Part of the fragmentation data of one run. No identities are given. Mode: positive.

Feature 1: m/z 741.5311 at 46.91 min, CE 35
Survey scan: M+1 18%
strong (>30%): 600.4440
medium (5-30%): 599.5805

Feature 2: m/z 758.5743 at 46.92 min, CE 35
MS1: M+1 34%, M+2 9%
strong (>30%): 502.2927 496.2287
medium (5-30%): 740.4348 723.3862 708.0807 637.2458 629.8912 617.7983 531.1798 503.4063 471.6816 443.5396 419.4881 408.3965 392.3625 377.3613 362.0294 281.1161

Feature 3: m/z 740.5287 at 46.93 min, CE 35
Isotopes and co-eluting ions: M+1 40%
strong (>30%): 599.3849

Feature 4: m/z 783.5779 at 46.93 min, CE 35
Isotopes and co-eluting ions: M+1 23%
strong (>30%): 600.5781 521.3783 520.4183 503.3805 502.4567
medium (5-30%): 765.9069 765.1408 760.3867 723.6060 644.8950 642.6270 505.4806 500.5034 481.5496 429.4988 357.1157 345.2673 246.1335

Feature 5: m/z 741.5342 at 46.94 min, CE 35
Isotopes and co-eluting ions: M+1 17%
strong (>30%): 600.4646 599.6042

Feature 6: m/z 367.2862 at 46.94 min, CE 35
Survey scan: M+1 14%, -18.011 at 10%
strong (>30%): 349.2359
weak (<5%): 335.3199 331.3102 233.1703

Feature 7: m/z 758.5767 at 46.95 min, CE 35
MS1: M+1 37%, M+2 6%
strong (>30%): 702.2184 502.4318 496.2443 478.5161 392.4390 281.2648
medium (5-30%): 722.9432 689.9045 617.7699 573.2615 547.6080 546.8559 453.3758 429.1238 419.3375 403.1097 355.0860 265.1685

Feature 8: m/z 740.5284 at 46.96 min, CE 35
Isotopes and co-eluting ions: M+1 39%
strong (>30%): 599.4168

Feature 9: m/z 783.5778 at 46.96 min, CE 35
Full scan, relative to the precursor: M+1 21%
strong (>30%): 521.3599 520.2326 518.6864 503.3894 502.5167
medium (5-30%): 764.5941 741.3138 723.4551 673.0481 645.3316 622.6590 600.4742 504.3412 453.8279 442.8849
weak (<5%): 739.7631 685.3886 481.4927

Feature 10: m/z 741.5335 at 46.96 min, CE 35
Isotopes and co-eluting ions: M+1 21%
strong (>30%): 600.4504 599.4705

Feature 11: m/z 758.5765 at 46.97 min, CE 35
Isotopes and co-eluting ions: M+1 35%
strong (>30%): 560.7368 502.5311 496.3711
medium (5-30%): 739.9583 736.3264 714.5606 680.5130 600.6985 597.4473 593.2576 573.4273 479.3377 471.4637 392.0939 355.1816 341.0408 324.9288 281.1776

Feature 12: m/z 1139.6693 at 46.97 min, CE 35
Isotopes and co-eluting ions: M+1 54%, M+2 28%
strong (>30%): 1121.6189 1081.6041
weak (<5%): 1111.6198 1082.4756 1053.4883 1010.5042

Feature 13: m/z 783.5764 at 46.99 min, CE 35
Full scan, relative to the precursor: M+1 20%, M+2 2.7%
strong (>30%): 521.3942 519.2623 503.2952 502.2643
medium (5-30%): 755.8033 723.3626 683.5541 643.5917 642.3118 613.4515 600.3530 599.0878 545.8581 531.4434 520.2164 500.2368 497.4258 253.8932

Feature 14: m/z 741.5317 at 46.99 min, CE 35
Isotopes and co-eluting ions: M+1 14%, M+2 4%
strong (>30%): 600.4822
medium (5-30%): 599.6407

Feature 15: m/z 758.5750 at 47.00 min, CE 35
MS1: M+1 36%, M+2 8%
strong (>30%): 740.5259 575.6767 502.5521 496.3004 478.5722
medium (5-30%): 643.0636 617.8910 553.3776 551.6161 535.7348 520.5872 503.2119 476.7256 383.3893 355.2595 341.3831 333.3772 282.7117

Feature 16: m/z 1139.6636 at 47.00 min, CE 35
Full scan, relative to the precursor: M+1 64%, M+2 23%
strong (>30%): 1121.5627 1081.5603
weak (<5%): 1111.6278 1082.6040 1053.6431 1010.5370

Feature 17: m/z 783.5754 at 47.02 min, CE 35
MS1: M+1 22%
strong (>30%): 663.3167 643.3373 521.3827 504.7254 503.3001 502.1091 500.4712 480.2019 380.7728 325.3449
medium (5-30%): 741.5510 600.7024 599.7518 522.1606 520.1099 455.0122 412.1588 352.9883

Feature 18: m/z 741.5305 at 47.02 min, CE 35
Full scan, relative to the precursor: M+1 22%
strong (>30%): 600.4051
medium (5-30%): 599.5151

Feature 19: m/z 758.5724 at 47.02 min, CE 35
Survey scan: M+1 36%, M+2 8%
strong (>30%): 619.1445 502.0402 496.3583 478.4872 281.2173
medium (5-30%): 739.2123 733.1242 720.0179 699.3870 679.2605 664.2689 575.1655 533.1061 502.7754 501.3076 486.8170 355.4155 299.2544

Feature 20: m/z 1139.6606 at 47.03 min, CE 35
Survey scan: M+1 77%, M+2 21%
strong (>30%): 1121.5566 1081.5411
weak (<5%): 1111.6404 1082.4535 1053.5267 1010.5226

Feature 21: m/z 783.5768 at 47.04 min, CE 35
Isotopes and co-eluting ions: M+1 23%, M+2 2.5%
strong (>30%): 559.0955 521.5239 503.4547 502.4167
medium (5-30%): 724.4378 617.3900 600.5037 599.3297 522.4899 520.3528 500.4722 455.3558
weak (<5%): 739.3209 710.6848 611.1490 523.3179

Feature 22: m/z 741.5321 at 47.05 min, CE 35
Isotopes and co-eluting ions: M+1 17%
strong (>30%): 600.5333
medium (5-30%): 599.5449

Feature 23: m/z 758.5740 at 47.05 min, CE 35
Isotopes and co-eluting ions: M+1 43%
strong (>30%): 502.5040 496.3890 478.3811
medium (5-30%): 745.4077 734.9152 733.3804 727.4554 711.2449 618.3201 575.5095 573.3948 572.4500 503.1570 455.0948 397.0004 325.1353 281.2794 253.2296

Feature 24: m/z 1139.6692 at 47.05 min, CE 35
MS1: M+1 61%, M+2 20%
strong (>30%): 1121.5344 1081.5614
weak (<5%): 1111.4983 1082.6877 1010.5496

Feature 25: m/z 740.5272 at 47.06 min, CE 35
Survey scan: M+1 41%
strong (>30%): 599.4127

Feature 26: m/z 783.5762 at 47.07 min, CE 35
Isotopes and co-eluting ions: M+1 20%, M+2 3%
strong (>30%): 737.3133 638.3907 620.7708 533.4390 521.5680 520.5248 503.3857 502.4346 501.5950
medium (5-30%): 763.3220 739.2965 653.3163 642.4501 600.0766 519.3618 518.2494 504.4454 391.3994

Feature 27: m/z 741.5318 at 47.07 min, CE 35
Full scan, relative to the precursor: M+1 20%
strong (>30%): 600.4246
medium (5-30%): 599.4190

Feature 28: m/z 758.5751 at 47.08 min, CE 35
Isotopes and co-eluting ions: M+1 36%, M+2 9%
strong (>30%): 502.4589 496.3495 325.0126
medium (5-30%): 732.9242 712.3300 701.3767 617.5403 604.7241 575.8420 573.5906 551.0471 515.1335 478.5222 469.9263 429.0609 281.2040 265.2249
weak (<5%): 443.2562

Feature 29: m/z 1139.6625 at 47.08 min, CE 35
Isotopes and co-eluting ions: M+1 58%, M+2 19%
strong (>30%): 1121.5349 1081.5250
weak (<5%): 1111.5745 1082.5640 1053.5287 1010.5510

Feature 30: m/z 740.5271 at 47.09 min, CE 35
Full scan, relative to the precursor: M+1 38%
strong (>30%): 599.3793

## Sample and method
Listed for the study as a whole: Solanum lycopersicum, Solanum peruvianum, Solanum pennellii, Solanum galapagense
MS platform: LTQ-FT (Thermo Fisher Scientific)
Run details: cultivar: LA3858; tissue: fruit; organism: Solanum peruvianum
Project: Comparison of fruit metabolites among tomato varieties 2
